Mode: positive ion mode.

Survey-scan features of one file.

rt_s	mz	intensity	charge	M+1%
171	219.046	1.7e2	-	-
171	203.135	1.6e2	-	-
171	535.135	2.7e2	1	23
171	233.145	1.3e2	-	-
174	235.141	9.2e1	-	-
175	363.158	1.3e2	-	-
176	319.133	1.9e2	-	-
185	231.165	1.2e2	-	-
186	235.139	3.8e2	-	-
187	757.157	1.0e2	-	-
192	205.092	5.7e2	1	16
193	593.187	4.7e2	1	34
193	831.115	1.8e2	-	-
193	207.061	1.6e2	-	-
193	830.109	1.3e2	-	-
193	483.036	1.2e2	-	-
194	353.080	2.4e2	-	-
194	411.081	1.3e2	-	-
194	406.131	1.9e2	-	-
198	359.224	1.1e2	-	-
201	265.148	1.5e2	-	-
201	757.205	1.4e2	-	-
201	231.165	2.9e2	-	-
202	177.053	1.1e2	-	-
202	599.151	1.2e2	-	-
203	190.046	1.0e2	-	-
213	457.102	1.1e2	-	-
214	438.182	4.1e2	-	-
216	693.068	2.3e2	1	34
216	1161.269	1.0e2	1	58
216	563.122	9.1e1	-	-
217	581.133	4.3e3	1	36
217	584.158	1.0e2	-	-
217	580.129	9.2e1	-	-
218	438.180	3.7e2	-	-
220	569.139	1.6e2	-	-
222	697.180	9.6e1	-	-
226	408.176	1.7e2	1	24
227	595.151	3.8e2	-	-
227	597.140	1.1e2	-	-
228	582.140	5.1e3	1	37
228	1161.273	5.3e2	1	59
228	1741.401	5.3e2	1	87
228	1214.178	1.3e2	1	97
228	584.527	1.1e2	-	-
228	581.843	9.8e1	-	-
228	564.129	9.4e1	-	-
228	580.131	3.1e2	-	-
228	613.131	2.3e2	1	31
228	582.672	1.5e2	-	-
228	603.121	9.9e1	-	-
229	579.120	2.6e2	-	-
231	408.169	1.9e2	1	32
232	581.127	5.3e3	-	-
232	245.180	2.0e2	-	-
233	1145.277	1.6e2	1	53
233	566.146	2.6e3	1	30
233	547.130	2.0e2	1	41
233	1129.286	1.1e2	-	-
235	449.099	2.8e2	1	24
235	633.132	1.1e2	1	30
236	610.140	2.4e2	-	-
236	643.138	1.7e2	-	-
236	1221.286	1.7e2	-	-
236	664.061	1.4e2	-	-
236	209.150	1.1e2	-	-
236	1274.205	1.0e2	1	83
236	612.719	1.0e2	-	-
236	612.152	3.1e3	1	40
236	665.066	1.4e2	-	-
236	609.129	1.0e2	-	-
238	727.193	2.9e2	1	38
238	757.206	1.3e2	1	40
239	553.148	1.5e2	-	-
240	595.155	4.1e2	1	30
242	652.794	1.4e2	2	82
244	1976.490	2.6e2	1	53
244	245.180	2.0e2	-	-
244	1182.200	1.6e2	-	-
244	569.156	1.1e2	-	-
244	566.135	5.9e3	1	41
244	1693.417	9.1e2	1	84
244	547.132	7.2e2	1	29
244	1129.286	6.1e2	1	58
244	565.829	5.0e2	-	-
244	566.851	2.8e2	-	-
244	566.664	2.7e2	-	-
244	567.340	2.4e2	-	-
244	567.823	2.4e2	-	-
244	1975.976	2.2e2	1	82
244	567.504	1.7e2	-	-
244	568.312	1.6e2	-	-
244	565.706	1.4e2	-	-
245	1747.335	1.0e2	1	62
245	587.125	1.3e2	-	-
246	339.067	1.9e2	-	-
247	611.148	1.6e2	-	-
247	449.094	1.7e3	-	-
247	450.104	4.9e2	1	24
249	565.128	5.7e3	-	-
